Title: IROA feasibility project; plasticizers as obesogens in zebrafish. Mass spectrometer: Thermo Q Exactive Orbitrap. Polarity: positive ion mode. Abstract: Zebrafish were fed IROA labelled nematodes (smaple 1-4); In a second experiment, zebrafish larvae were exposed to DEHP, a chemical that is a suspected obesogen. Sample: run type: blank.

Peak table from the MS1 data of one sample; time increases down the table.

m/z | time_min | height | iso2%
82.022 | 13.99 | 1.6e4 | -
225.221 | 14.00 | 4.5e4 | -
258.242 | 14.00 | 3.0e4 | -
83.056 | 14.00 | 2.3e4 | -
342.170 | 14.00 | 1.8e4 | -
365.152 | 14.00 | 2.0e4 | -
708.166 | 14.03 | 3.0e4 | -
207.137 | 14.03 | 1.6e4 | -
271.227 | 14.03 | 4.9e4 | -
263.198 | 14.03 | 2.2e4 | -
83.042 | 14.04 | 2.1e4 | -
293.209 | 14.04 | 1.6e4 | -
707.166 | 14.04 | 4.6e4 | -
704.212 | 14.05 | 3.6e4 | -
191.086 | 14.05 | 1.8e4 | -
283.149 | 14.05 | 1.8e4 | -
197.153 | 14.06 | 3.6e4 | -
317.209 | 14.06 | 2.8e4 | -
415.304 | 14.06 | 2.7e4 | -
486.111 | 14.06 | 1.7e4 | -
153.091 | 14.07 | 1.2e5 | -
410.348 | 14.07 | 8.8e4 | -
229.085 | 14.07 | 2.1e4 | -
393.322 | 14.07 | 1.8e4 | -
702.214 | 14.07 | 6.7e4 | -
709.168 | 14.08 | 2.7e4 | -
335.217 | 14.08 | 2.4e4 | -
327.076 | 14.08 | 5.9e4 | -
200.201 | 14.08 | 2.9e4 | -
293.174 | 14.10 | 2.7e4 | -
207.174 | 14.11 | 2.9e4 | -
267.232 | 14.11 | 1.9e4 | -
79.018 | 14.12 | 4.6e4 | -
89.506 | 14.12 | 3.3e4 | -
634.451 | 14.12 | 2.1e4 | -
258.279 | 14.13 | 2.7e4 | -
295.226 | 14.13 | 4.6e4 | -
261.241 | 14.14 | 1.0e5 | -
349.294 | 14.14 | 1.0e5 | -
371.277 | 14.14 | 8.0e4 | -
121.086 | 14.14 | 2.9e4 | -
278.268 | 14.14 | 2.6e4 | -
84.058 | 14.15 | 3.9e4 | -
325.235 | 14.15 | 2.3e4 | -
300.289 | 14.16 | 5.2e4 | -
83.056 | 14.16 | 2.1e4 | -
283.262 | 14.16 | 5.6e4 | -
385.201 | 14.16 | 4.5e4 | -
271.227 | 14.16 | 3.4e4 | -
199.169 | 14.17 | 9.1e4 | -
89.506 | 14.17 | 3.3e4 | -
142.948 | 14.17 | 2.8e4 | -
590.428 | 14.17 | 2.5e4 | -
272.294 | 14.18 | 3.2e4 | -
181.159 | 14.18 | 2.9e4 | -
256.263 | 14.18 | 2.3e4 | -
85.076 | 14.19 | 4.2e4 | -
393.202 | 14.19 | 2.1e4 | -
265.178 | 14.19 | 1.8e4 | -
317.324 | 14.19 | 1.6e4 | -
255.231 | 14.20 | 8.8e4 | -
337.211 | 14.20 | 7.1e4 | -
320.220 | 14.20 | 4.6e4 | -
84.058 | 14.20 | 4.3e4 | -
79.018 | 14.20 | 4.2e4 | -
175.112 | 14.20 | 4.1e4 | -
181.086 | 14.20 | 3.5e4 | -
340.188 | 14.20 | 3.5e4 | -
165.054 | 14.20 | 2.3e4 | -
237.221 | 14.20 | 1.9e4 | -
306.205 | 14.21 | 9.0e4 | -
335.234 | 14.21 | 8.4e4 | -
316.320 | 14.21 | 6.7e4 | -
336.215 | 14.21 | 6.1e4 | -
219.606 | 14.21 | 3.7e4 | -
262.143 | 14.21 | 3.5e4 | -
208.098 | 14.21 | 1.6e4 | -
163.075 | 14.21 | 3.8e4 | -
121.065 | 14.21 | 1.6e4 | -
83.040 | 14.21 | 2.8e4 | -
198.601 | 14.21 | 1.9e4 | -
213.185 | 14.22 | 6.1e4 | -
207.174 | 14.22 | 3.5e4 | -
259.190 | 14.24 | 2.8e4 | -
383.204 | 14.24 | 2.4e4 | -
546.401 | 14.24 | 3.9e4 | -
169.159 | 14.24 | 2.2e4 | -
441.223 | 14.24 | 1.7e4 | -
90.507 | 14.25 | 3.5e4 | -
89.507 | 14.25 | 3.2e4 | -
335.217 | 14.25 | 2.1e4 | -
281.172 | 14.25 | 1.7e4 | -
83.056 | 14.26 | 1.9e4 | -
794.599 | 14.26 | 1.6e4 | -
325.236 | 14.27 | 2.7e4 | -
658.507 | 14.27 | 2.0e4 | -
283.262 | 14.27 | 1.1e5 | -
265.252 | 14.27 | 2.0e4 | -
84.058 | 14.28 | 4.0e4 | -
163.075 | 14.29 | 9.1e4 | -
365.135 | 14.29 | 8.3e4 | -
251.200 | 14.29 | 3.9e4 | -
343.153 | 14.29 | 3.6e4 | -
233.190 | 14.30 | 7.9e4 | -
218.153 | 14.30 | 7.3e4 | -
139.075 | 14.30 | 1.7e4 | -
321.239 | 14.30 | 3.2e4 | -
281.247 | 14.31 | 3.6e4 | -
89.507 | 14.31 | 3.0e4 | -
502.372 | 14.31 | 5.3e4 | -
253.142 | 14.31 | 2.2e4 | -
278.269 | 14.31 | 1.1e5 | -
107.070 | 14.31 | 2.9e4 | -
84.058 | 14.32 | 4.1e4 | -
295.227 | 14.32 | 3.6e4 | -
271.227 | 14.32 | 2.9e4 | -
90.507 | 14.32 | 3.2e4 | -
253.215 | 14.33 | 3.1e4 | -
286.272 | 14.34 | 4.7e4 | -
83.056 | 14.35 | 1.9e4 | -
291.229 | 14.35 | 1.0e5 | -
265.252 | 14.35 | 1.6e4 | -
283.262 | 14.36 | 6.7e4 | -
195.174 | 14.36 | 5.3e4 | -
177.164 | 14.36 | 3.3e4 | -
702.533 | 14.36 | 1.8e4 | -
90.507 | 14.36 | 3.5e4 | -
91.028 | 14.37 | 3.0e4 | -
350.303 | 14.37 | 3.0e4 | -
251.164 | 14.37 | 2.8e4 | -
458.346 | 14.37 | 1.0e5 | -
84.058 | 14.37 | 3.9e4 | -
325.235 | 14.37 | 3.2e4 | -
463.301 | 14.37 | 3.0e4 | -
83.041 | 14.37 | 3.0e4 | -
328.319 | 14.37 | 1.8e4 | -
380.335 | 14.38 | 2.1e4 | -
600.466 | 14.38 | 1.6e4 | -
85.076 | 14.39 | 4.8e4 | -
79.018 | 14.39 | 3.7e4 | -
91.504 | 14.39 | 1.6e4 | -
83.056 | 14.40 | 2.4e4 | -
84.058 | 14.40 | 4.3e4 | -
286.237 | 14.40 | 3.1e4 | -
269.211 | 14.41 | 2.9e4 | -
291.194 | 14.41 | 2.3e4 | -
90.507 | 14.41 | 3.1e4 | -
658.506 | 14.42 | 3.3e4 | -
794.609 | 14.42 | 1.6e4 | -
414.322 | 14.44 | 1.3e5 | -
419.278 | 14.44 | 6.4e4 | -
225.184 | 14.44 | 2.6e4 | -
224.183 | 14.44 | 2.4e4 | -
556.440 | 14.44 | 2.3e4 | -
321.239 | 14.44 | 2.0e4 | -
300.290 | 14.44 | 5.9e4 | -
299.200 | 14.44 | 3.9e4 | -
434.465 | 14.44 | 2.2e4 | -
311.164 | 14.44 | 1.7e4 | -
241.215 | 14.45 | 4.4e4 | -
397.295 | 14.45 | 3.3e4 | -
350.303 | 14.46 | 8.7e4 | -
328.319 | 14.46 | 5.9e4 | -
265.252 | 14.46 | 4.8e4 | -
272.257 | 14.46 | 2.2e4 | -
310.309 | 14.46 | 7.9e4 | -
316.321 | 14.46 | 5.5e4 | -
90.507 | 14.46 | 3.0e4 | -
84.058 | 14.47 | 4.1e4 | -
89.507 | 14.47 | 2.9e4 | -
83.056 | 14.47 | 1.9e4 | -
83.041 | 14.48 | 3.2e4 | -
91.027 | 14.48 | 2.6e4 | -
433.991 | 14.48 | 2.0e4 | -
443.240 | 14.48 | 1.7e4 | -
221.153 | 14.48 | 5.1e4 | -
119.086 | 14.48 | 3.1e4 | -
614.483 | 14.49 | 7.2e4 | -
81.521 | 14.51 | 1.1e5 | -
375.251 | 14.51 | 8.9e4 | -
512.413 | 14.51 | 4.4e4 | -
415.208 | 14.51 | 3.2e4 | -
227.128 | 14.52 | 5.0e4 | -
84.058 | 14.52 | 4.1e4 | -
253.215 | 14.53 | 3.0e4 | -
271.227 | 14.53 | 2.9e4 | -
91.027 | 14.53 | 2.4e4 | -
307.189 | 14.53 | 1.7e4 | -
161.096 | 14.53 | 5.5e4 | -
273.184 | 14.54 | 6.9e4 | -
90.507 | 14.54 | 3.0e4 | -
318.205 | 14.54 | 2.8e4 | -
855.204 | 14.54 | 1.7e4 | -
85.076 | 14.55 | 5.7e4 | -
325.236 | 14.55 | 1.7e4 | -
570.456 | 14.55 | 1.1e5 | -
319.284 | 14.55 | 3.8e4 | -
388.212 | 14.55 | 3.3e4 | -
336.309 | 14.56 | 3.2e4 | -
341.265 | 14.56 | 3.0e4 | -
272.294 | 14.56 | 2.1e4 | -
177.127 | 14.56 | 2.1e4 | -
233.190 | 14.56 | 1.9e4 | -
553.429 | 14.56 | 1.6e4 | -
310.309 | 14.57 | 7.2e4 | -
350.303 | 14.57 | 6.8e4 | -
328.319 | 14.57 | 5.1e4 | -
373.198 | 14.57 | 2.7e4 | -
351.215 | 14.57 | 2.3e4 | -
84.058 | 14.57 | 4.6e4 | -
207.174 | 14.57 | 3.2e4 | -
285.242 | 14.57 | 1.8e4 | -
221.153 | 14.58 | 8.3e4 | -
265.252 | 14.59 | 4.5e4 | -
90.507 | 14.59 | 2.8e4 | -
183.174 | 14.59 | 2.2e4 | -
468.388 | 14.59 | 8.0e4 | -
434.467 | 14.59 | 2.2e4 | -
794.600 | 14.59 | 1.8e4 | -
81.521 | 14.60 | 1.0e5 | -
239.236 | 14.60 | 2.3e4 | -
183.101 | 14.60 | 3.1e4 | -
286.309 | 14.60 | 2.1e4 | -
331.224 | 14.61 | 5.3e4 | -
84.058 | 14.61 | 4.6e4 | -
374.195 | 14.61 | 3.2e4 | -
326.267 | 14.61 | 3.0e4 | -
279.231 | 14.61 | 2.4e4 | -
121.065 | 14.61 | 2.0e4 | -
344.278 | 14.61 | 1.6e4 | -
297.241 | 14.61 | 9.8e4 | -
105.033 | 14.61 | 3.4e4 | -
319.224 | 14.61 | 1.7e4 | -
272.257 | 14.62 | 1.8e4 | -
90.507 | 14.63 | 3.2e4 | -
125.096 | 14.63 | 2.3e4 | -
509.405 | 14.63 | 2.4e4 | -
433.995 | 14.63 | 2.3e4 | -
443.238 | 14.64 | 9.0e4 | -
531.385 | 14.64 | 2.1e4 | -
403.247 | 14.64 | 1.2e5 | -
273.206 | 14.64 | 9.7e4 | -
295.188 | 14.64 | 4.9e4 | -
290.232 | 14.65 | 2.0e4 | -
387.213 | 14.66 | 2.6e4 | -
424.364 | 14.66 | 1.2e5 | -
404.251 | 14.66 | 3.2e4 | -
83.040 | 14.66 | 3.0e4 | -
429.319 | 14.67 | 3.2e4 | -
407.336 | 14.67 | 2.6e4 | -
84.058 | 14.67 | 4.6e4 | -
85.076 | 14.68 | 8.0e4 | -
87.092 | 14.68 | 1.6e4 | -
223.096 | 14.68 | 3.2e4 | -
206.166 | 14.68 | 2.1e4 | -
321.239 | 14.68 | 1.9e4 | -
91.027 | 14.69 | 2.4e4 | -
299.257 | 14.69 | 8.5e4 | -
465.378 | 14.70 | 4.2e4 | -
84.058 | 14.70 | 4.2e4 | -
91.054 | 14.71 | 5.9e4 | -
487.357 | 14.71 | 5.4e4 | -
285.242 | 14.71 | 1.7e4 | -
81.521 | 14.71 | 9.4e4 | -
90.507 | 14.71 | 3.1e4 | -
434.000 | 14.71 | 2.2e4 | -
84.058 | 14.72 | 5.0e4 | -
212.052 | 14.72 | 4.6e4 | -
351.100 | 14.72 | 2.5e4 | -
358.200 | 14.72 | 3.7e4 | -
344.184 | 14.72 | 2.7e4 | -
488.363 | 14.72 | 1.6e4 | -
324.217 | 14.73 | 8.1e4 | -
190.050 | 14.73 | 7.7e4 | -
317.115 | 14.73 | 2.9e4 | -
289.236 | 14.73 | 2.2e4 | -
310.200 | 14.73 | 4.3e4 | -
121.028 | 14.73 | 2.6e4 | -
135.102 | 14.73 | 2.6e4 | -
292.284 | 14.73 | 2.5e4 | -
614.484 | 14.73 | 2.3e4 | -
283.262 | 14.73 | 4.2e4 | -
228.269 | 14.75 | 9.2e4 | -
385.290 | 14.75 | 7.2e4 | -
145.101 | 14.75 | 1.6e4 | -
363.308 | 14.76 | 8.2e4 | -
84.058 | 14.76 | 4.6e4 | -
111.522 | 14.76 | 3.4e4 | -
570.456 | 14.78 | 4.1e4 | -
855.205 | 14.78 | 2.0e4 | -
273.206 | 14.78 | 1.7e4 | -
84.058 | 14.78 | 4.7e4 | -
187.169 | 14.78 | 3.2e4 | -
434.465 | 14.78 | 2.7e4 | -
794.609 | 14.78 | 2.0e4 | -
445.254 | 14.78 | 1.8e4 | -
405.262 | 14.78 | 1.6e4 | -
443.335 | 14.79 | 1.3e5 | 7
421.353 | 14.79 | 8.9e4 | -
213.185 | 14.79 | 4.8e4 | -
856.206 | 14.79 | 1.8e4 | -
81.521 | 14.80 | 7.2e4 | -
454.278 | 14.80 | 1.7e4 | -
168.055 | 14.82 | 1.9e4 | -
494.173 | 14.82 | 6.6e4 | -
495.170 | 14.82 | 3.2e4 | -
501.087 | 14.82 | 2.9e4 | -
271.227 | 14.82 | 2.8e4 | -
496.169 | 14.82 | 2.3e4 | -
73.044 | 14.82 | 1.6e4 | -
81.521 | 14.82 | 8.0e4 | -
303.253 | 14.82 | 6.5e4 | -
224.062 | 14.82 | 5.2e4 | -
508.188 | 14.82 | 4.7e4 | 25
225.060 | 14.82 | 3.2e4 | -
191.070 | 14.82 | 2.8e4 | -
285.242 | 14.82 | 2.7e4 | -
281.049 | 14.82 | 2.5e4 | -
502.088 | 14.82 | 1.6e4 | -
207.031 | 14.83 | 1.8e4 | -
192.067 | 14.83 | 1.6e4 | -
84.058 | 14.83 | 4.8e4 | -
341.265 | 14.84 | 1.2e5 | -
227.200 | 14.84 | 6.0e4 | -
83.040 | 14.84 | 3.3e4 | -
209.190 | 14.84 | 2.2e4 | -
119.086 | 14.84 | 2.1e4 | -
364.342 | 14.84 | 1.6e4 | -
71.085 | 14.85 | 2.3e4 | -
852.253 | 14.85 | 4.1e4 | -
85.101 | 14.85 | 3.6e4 | -
527.434 | 14.85 | 2.1e4 | -
210.221 | 14.86 | 4.1e4 | -
71.085 | 14.87 | 2.7e4 | -
169.195 | 14.87 | 2.5e4 | -
81.521 | 14.87 | 6.2e4 | -
851.252 | 14.87 | 5.1e4 | -
853.244 | 14.87 | 2.2e4 | -
850.252 | 14.88 | 5.4e4 | -
452.355 | 14.88 | 1.8e4 | -
195.122 | 14.88 | 2.0e4 | -
344.226 | 14.88 | 1.9e4 | -
111.080 | 14.88 | 1.9e4 | -
129.091 | 14.88 | 1.6e4 | -
239.201 | 14.89 | 3.0e4 | -
238.198 | 14.90 | 8.6e4 | -
329.210 | 14.90 | 4.0e4 | -
83.041 | 14.90 | 3.2e4 | -
405.262 | 14.91 | 2.6e4 | -
445.253 | 14.91 | 2.1e4 | -
344.314 | 14.91 | 2.3e4 | -
71.085 | 14.91 | 1.9e4 | -
81.521 | 14.92 | 6.6e4 | -
287.221 | 14.92 | 1.8e4 | -
85.076 | 14.94 | 7.1e4 | -
84.058 | 14.94 | 4.9e4 | -
235.169 | 14.94 | 3.1e4 | -
292.283 | 14.94 | 1.0e5 | -
487.357 | 14.94 | 1.7e4 | -
83.041 | 14.95 | 2.9e4 | -
378.355 | 14.95 | 1.7e4 | -
151.096 | 14.96 | 5.9e4 | -
71.085 | 14.96 | 2.3e4 | -
321.240 | 14.96 | 2.3e4 | -
454.278 | 14.96 | 1.9e4 | -
299.257 | 14.96 | 1.2e5 | -
141.091 | 14.97 | 3.5e4 | -
408.330 | 14.97 | 1.6e4 | -
438.234 | 14.97 | 1.6e4 | -
84.058 | 14.98 | 4.1e4 | -
339.289 | 14.98 | 3.2e4 | -
85.076 | 14.99 | 9.2e4 | -
367.188 | 14.99 | 2.5e4 | -
261.184 | 14.99 | 7.9e4 | -
433.992 | 15.00 | 3.3e4 | -
83.080 | 15.00 | 3.5e4 | -
81.521 | 15.03 | 5.9e4 | -
90.507 | 15.03 | 2.7e4 | -
71.085 | 15.03 | 2.4e4 | -
84.058 | 15.03 | 4.8e4 | -
112.519 | 15.04 | 1.6e4 | -
304.248 | 15.04 | 4.1e4 | -
287.221 | 15.04 | 2.9e4 | -
309.203 | 15.05 | 3.5e4 | -
218.072 | 15.05 | 2.5e4 | -
83.056 | 15.05 | 2.1e4 | -
403.231 | 15.05 | 1.4e5 | -
425.216 | 15.05 | 4.4e4 | -
253.252 | 15.05 | 2.3e4 | -
794.605 | 15.06 | 2.7e4 | -
89.060 | 15.06 | 1.8e4 | -
107.070 | 15.06 | 4.0e4 | -
433.998 | 15.06 | 2.8e4 | -
90.507 | 15.07 | 2.9e4 | -
289.273 | 15.07 | 1.2e5 | -
311.255 | 15.07 | 1.1e5 | -
306.299 | 15.07 | 1.0e5 | -
301.215 | 15.07 | 6.8e4 | -
663.452 | 15.07 | 2.5e4 | -
242.248 | 15.07 | 2.1e4 | -
